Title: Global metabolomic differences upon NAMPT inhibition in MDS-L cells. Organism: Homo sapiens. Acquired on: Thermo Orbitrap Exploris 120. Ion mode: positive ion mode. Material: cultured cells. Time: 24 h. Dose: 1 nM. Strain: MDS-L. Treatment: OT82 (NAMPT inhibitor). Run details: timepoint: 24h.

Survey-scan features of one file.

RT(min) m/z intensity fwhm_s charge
0.03 74.096 6.8e5 5 -
0.05 112.528 1.0e6 16 -
0.05 98.014 7.8e5 13 -
0.06 77.999 2.3e6 12 -
0.06 139.963 6.0e5 9 -
0.07 88.509 1.5e6 15 -
0.07 287.889 1.1e6 7 1
0.08 118.528 1.6e6 21 -
0.08 109.023 5.5e5 12 -
0.12 90.507 9.1e5 8 -
0.17 74.096 1.1e6 27 -
0.28 68.993 6.4e5 9 -
0.36 79.018 6.0e5 32 -
0.37 90.507 6.9e5 2 -
0.44 90.507 6.7e5 2 -
0.48 176.972 6.2e5 27 -
0.52 90.507 6.4e5 2 -
0.57 205.438 1.6e6 4 3
0.57 307.653 7.6e5 4 2
0.57 88.509 1.6e6 2 -
0.57 109.023 5.6e5 5 -
0.58 89.507 2.8e7 4 1
0.58 141.959 1.1e7 3 1
0.58 182.985 9.4e6 3 1
0.58 159.969 4.6e6 3 1
0.58 99.014 3.2e6 4 -
0.58 90.009 2.0e6 4 -
0.58 287.889 1.6e6 2 1
0.58 68.993 1.1e6 4 -
0.58 90.007 6.2e5 3 1
0.58 180.990 5.9e5 3 -
0.59 94.045 2.7e6 2 -
0.59 151.035 1.6e6 2 1
0.59 128.019 8.3e5 2 1
0.59 229.099 5.4e5 2 3
0.59 82.537 1.2e7 2 1
0.59 83.536 1.9e6 2 -
0.59 71.029 1.2e6 2 -
0.59 90.507 6.4e5 4 -
0.59 83.039 5.8e5 2 -
0.60 73.532 3.1e6 2 -
0.60 83.038 1.4e6 2 -
0.62 304.894 1.2e6 2 -
0.62 272.944 8.3e5 2 1
0.62 440.869 6.4e5 2 1
0.62 372.882 5.9e5 2 -
0.63 147.169 1.1e6 3 -
0.63 948.807 7.7e5 1 1
0.63 430.914 3.0e7 2 1
0.63 362.926 2.7e7 2 1
0.63 702.864 2.1e7 1 1
0.63 498.901 2.1e7 2 1
0.63 634.876 2.0e7 2 1
0.63 566.889 1.9e7 2 1
0.63 770.851 1.6e7 1 1
0.63 838.839 1.3e7 1 1
0.63 294.939 9.8e6 2 1
0.63 906.826 7.9e6 1 1
0.63 736.858 7.4e6 1 1
0.63 668.870 7.3e6 1 1
0.63 804.845 5.4e6 1 1
0.63 872.832 3.8e6 1 1
0.63 425.215 3.3e6 4 1
0.63 600.883 3.1e6 1 -
0.63 378.900 2.6e6 2 1
0.63 940.820 2.4e6 1 1
0.63 710.851 2.2e6 1 -
0.63 974.814 2.2e6 1 -
0.63 744.845 2.1e6 1 -
0.63 676.857 2.1e6 1 1
0.63 778.838 2.0e6 1 -
0.63 514.875 1.8e6 2 1
0.63 812.832 1.7e6 1 -
0.63 771.353 1.6e6 1 2
0.63 846.826 1.6e6 1 -
0.63 650.851 1.5e6 2 -
0.63 635.378 1.5e6 1 -
0.63 737.359 1.5e6 1 2
0.63 669.372 1.5e6 1 2
0.63 703.366 1.5e6 2 -
0.63 582.863 1.4e6 2 -
0.63 839.340 1.4e6 1 2
0.63 805.347 1.3e6 1 2
0.63 880.819 1.3e6 1 1
0.63 718.838 1.3e6 1 -
0.63 786.825 1.1e6 1 1
0.63 642.863 1.1e6 1 1
0.63 907.328 1.1e6 1 2
0.63 914.813 1.0e6 1 1
0.63 873.334 9.6e5 1 2
0.63 614.300 8.9e5 3 1
0.63 854.813 8.8e5 1 -
0.63 941.322 7.6e5 1 2
0.63 922.800 6.5e5 1 1
0.63 601.385 6.0e5 2 -
0.63 608.869 5.8e5 1 -
0.63 779.340 5.4e5 1 -
0.63 745.346 5.1e5 1 1
0.63 847.327 5.1e5 1 -
0.64 226.951 1.1e8 2 1
0.64 90.977 3.6e7 2 1
0.64 158.964 2.4e7 2 1
0.64 242.925 7.0e6 2 1
0.64 203.223 6.7e6 3 1
0.64 446.888 3.0e6 2 1
0.64 682.844 3.0e6 1 -
0.64 750.831 2.1e6 1 -
0.64 310.913 1.4e6 2 -
0.64 174.938 9.2e5 2 -
0.64 106.951 5.6e5 2 -
0.64 232.917 9.8e6 1 -
0.64 300.905 9.0e6 1 -
0.64 436.880 8.2e6 1 -
0.64 322.887 8.0e6 1 -
0.64 504.867 6.6e6 1 -
0.64 254.899 5.2e6 1 -
0.64 526.849 4.6e6 1 -
0.64 368.892 4.4e6 1 -
0.64 546.869 3.3e6 1 -
0.64 580.863 3.3e6 1 -
0.64 648.850 2.5e6 1 -
0.64 390.874 2.5e6 1 -
0.64 478.881 2.4e6 1 -
0.64 614.856 2.4e6 1 -
0.64 284.889 1.5e6 1 -
0.64 278.923 8.7e5 1 -
0.64 248.891 8.5e5 1 -
0.64 262.907 7.6e5 1 -
0.65 164.930 2.4e7 1 -
0.65 146.165 1.3e7 4 -
0.65 420.885 7.0e6 1 -
0.65 352.898 5.9e6 1 -
0.65 488.873 5.2e6 1 -
0.65 312.858 2.3e6 1 -
0.65 422.882 2.2e6 1 -
0.65 186.912 6.7e5 1 -
0.65 216.923 3.6e7 1 1
0.65 342.869 4.2e6 1 -
0.65 232.897 3.3e6 1 -
0.65 344.866 2.8e6 1 -
0.65 219.083 2.5e6 1 -
0.65 290.876 2.0e6 1 -
0.65 284.910 1.7e6 1 -
0.65 244.871 1.6e6 1 -
0.65 536.803 1.5e6 1 -
0.65 416.822 1.3e6 1 -
0.65 234.894 1.0e6 1 -
0.65 404.822 1.0e6 1 -
0.65 129.139 9.5e5 3 -
0.65 197.101 9.3e5 1 -
0.65 474.781 7.1e5 1 -
0.65 246.868 6.3e5 1 -
0.65 215.223 5.4e5 2 -
0.65 348.835 5.2e5 1 -
0.66 402.825 3.2e6 1 -
0.66 400.827 3.1e6 1 -
0.66 274.881 2.7e6 1 -
0.66 334.837 2.7e6 1 -
0.66 390.799 2.6e6 1 -
0.66 332.840 2.5e6 1 -
0.66 276.878 1.8e6 1 -
0.66 394.793 1.6e6 1 -
0.66 302.829 1.2e6 2 -
0.66 148.935 1.2e6 1 -
0.66 228.037 8.3e5 2 -
0.66 336.834 8.0e5 1 -
0.66 408.770 6.9e5 1 -
0.66 304.826 6.7e5 3 -
0.66 466.749 6.3e5 1 -
0.66 206.894 9.1e6 2 -
0.66 208.891 6.1e6 2 -
0.66 266.850 4.2e6 1 -
0.66 264.853 4.1e6 1 -
0.66 324.808 3.7e6 1 -
0.66 392.796 3.1e6 1 -
0.66 322.811 2.7e6 1 -
0.66 380.770 2.1e6 1 -
0.66 450.754 2.1e6 1 -
0.66 326.805 1.7e6 1 -
0.66 508.713 1.3e6 1 -
0.66 452.751 1.3e6 1 -
0.66 448.757 1.3e6 1 -
0.66 268.847 1.3e6 1 -
0.66 222.868 1.2e6 2 -
0.66 510.710 1.1e6 1 -
0.66 158.165 1.0e6 1 -
0.66 224.865 9.8e5 1 -
0.66 568.669 9.7e5 1 -
0.66 210.888 9.4e5 2 -
0.66 340.782 7.2e5 1 -
0.66 506.716 6.9e5 1 -
0.66 206.055 4.4e6 2 1
0.66 382.767 3.4e6 1 -
0.66 440.726 2.4e6 1 -
0.66 384.764 2.3e6 1 -
0.66 442.723 2.1e6 1 -
0.66 498.684 1.6e6 1 -
0.66 500.681 1.5e6 1 -
0.66 438.728 1.4e6 1 -
0.66 558.640 9.9e5 1 -
